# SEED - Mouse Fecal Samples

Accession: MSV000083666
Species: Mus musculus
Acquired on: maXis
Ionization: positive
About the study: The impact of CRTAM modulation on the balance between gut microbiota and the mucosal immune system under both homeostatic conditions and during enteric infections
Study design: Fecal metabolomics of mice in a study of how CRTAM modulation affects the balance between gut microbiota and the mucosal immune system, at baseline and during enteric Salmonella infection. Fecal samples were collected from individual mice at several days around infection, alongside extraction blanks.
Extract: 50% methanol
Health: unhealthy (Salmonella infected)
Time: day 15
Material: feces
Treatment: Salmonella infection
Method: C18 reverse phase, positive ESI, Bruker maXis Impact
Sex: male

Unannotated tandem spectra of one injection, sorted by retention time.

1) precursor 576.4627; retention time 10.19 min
strong (>30%): 576.461
medium (5-30%): 158.963 216.925
weak (<5%): 90.978 226.950 267.265 334.240 335.240 573.493 573.531

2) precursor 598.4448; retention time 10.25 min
strong (>30%): 356.218 598.444
medium (5-30%): 158.965 200.954 226.953 357.222 370.238
weak (<5%): 90.976 312.326 595.380

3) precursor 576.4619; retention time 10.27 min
strong (>30%): 576.462
medium (5-30%): 158.965 334.235
weak (<5%): 80.945 90.978 184.893 190.921 216.922 573.429 573.485

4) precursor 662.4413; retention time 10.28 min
strong (>30%): 662.442
medium (5-30%): 226.952 311.295 396.216
weak (<5%): 158.964 216.922 252.879 592.532 659.513 660.475

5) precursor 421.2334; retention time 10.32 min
strong (>30%): 90.977 146.983 321.144 421.231
medium (5-30%): 80.948 221.058 322.147 363.182 419.208 419.275

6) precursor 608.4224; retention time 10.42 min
strong (>30%): 370.233 608.423
medium (5-30%): 200.952 216.923 226.953 283.266 336.924 371.236 605.404 605.444

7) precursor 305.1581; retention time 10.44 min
strong (>30%): 305.157
medium (5-30%): 91.056 212.234 303.143 303.311
weak (<5%): 249.105

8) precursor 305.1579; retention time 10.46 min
strong (>30%): 305.158
medium (5-30%): 212.238 249.105

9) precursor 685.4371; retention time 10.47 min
strong (>30%): 682.467 685.440
medium (5-30%): 216.923 218.919 226.953 614.461 682.130 682.801 683.137 683.460

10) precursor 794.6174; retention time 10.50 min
strong (>30%): 794.615
medium (5-30%): 158.966 226.952
weak (<5%): 216.922 218.924 352.900 354.900 589.465 590.481 662.440

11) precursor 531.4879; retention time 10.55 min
strong (>30%): 531.487
medium (5-30%): 90.978 158.964
weak (<5%): 179.103 197.080 200.952 226.949 529.272 529.427 529.463

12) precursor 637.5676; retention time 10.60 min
strong (>30%): 637.567
weak (<5%): 90.978 123.041 158.964 226.953 283.265 307.157 311.293 499.383 635.399

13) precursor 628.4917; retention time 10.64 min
strong (>30%): 625.567 626.570
medium (5-30%): 560.505 561.505
weak (<5%): 158.964 226.953 626.474

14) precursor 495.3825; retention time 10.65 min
strong (>30%): 90.977 158.964 226.953 495.383
medium (5-30%): 123.044 137.057 184.889 268.297 493.237 493.315

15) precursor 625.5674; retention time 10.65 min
strong (>30%): 625.567
medium (5-30%): 622.032 623.035
weak (<5%): 158.964 216.923 226.951 455.995 540.009 558.014 624.039

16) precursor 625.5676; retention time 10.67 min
strong (>30%): 625.566
medium (5-30%): 622.030 623.033
weak (<5%): 158.964 216.922 226.953 367.367 477.985 540.012 624.034

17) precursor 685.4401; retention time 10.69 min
strong (>30%): 685.437
medium (5-30%): 216.922 226.952 626.482
weak (<5%): 123.039 158.962 181.083 218.918 619.466 683.445

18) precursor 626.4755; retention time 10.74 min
strong (>30%): 216.921 226.952 370.234 623.033 626.475
medium (5-30%): 90.978 158.965 371.237 623.549 624.037

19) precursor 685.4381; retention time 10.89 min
strong (>30%): 685.438

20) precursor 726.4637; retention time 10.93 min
strong (>30%): 685.439 686.442
medium (5-30%): 687.444

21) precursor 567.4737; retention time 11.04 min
strong (>30%): 564.607 567.473
medium (5-30%): 226.951 267.271 284.294 311.297 565.618
weak (<5%): 237.109 564.549 565.335

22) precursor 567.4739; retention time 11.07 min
strong (>30%): 564.610 565.613 567.472
medium (5-30%): 226.952 267.273 283.270 284.297 310.312 311.293 312.324

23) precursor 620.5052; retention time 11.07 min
strong (>30%): 477.993 540.004 604.471 620.505
medium (5-30%): 202.124 393.971 455.991 475.997 558.020 605.478

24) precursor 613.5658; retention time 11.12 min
strong (>30%): 613.566
weak (<5%): 255.232 283.265 284.268 610.579 611.573

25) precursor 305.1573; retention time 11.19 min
strong (>30%): 305.158
medium (5-30%): 212.238 249.110 303.143

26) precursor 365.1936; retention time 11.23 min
strong (>30%): 90.977 158.964
medium (5-30%): 161.019 179.066 193.082 226.953 237.109 307.160 363.180 365.194

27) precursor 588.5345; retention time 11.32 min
strong (>30%): 90.974 158.960 181.084 216.924 226.954 264.272 292.296 585.529 586.457 586.539

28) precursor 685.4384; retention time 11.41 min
strong (>30%): 685.439
medium (5-30%): 226.952
weak (<5%): 216.922 218.921 353.197 559.513 683.315 683.440 683.520 683.622

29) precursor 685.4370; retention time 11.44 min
strong (>30%): 685.438
medium (5-30%): 216.923 226.951
weak (<5%): 158.969 181.080 218.921 295.154 682.557 683.438 683.629

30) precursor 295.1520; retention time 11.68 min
strong (>30%): 90.976 158.964
medium (5-30%): 179.068 195.098 226.950 235.094 237.109
weak (<5%): 221.120 295.148
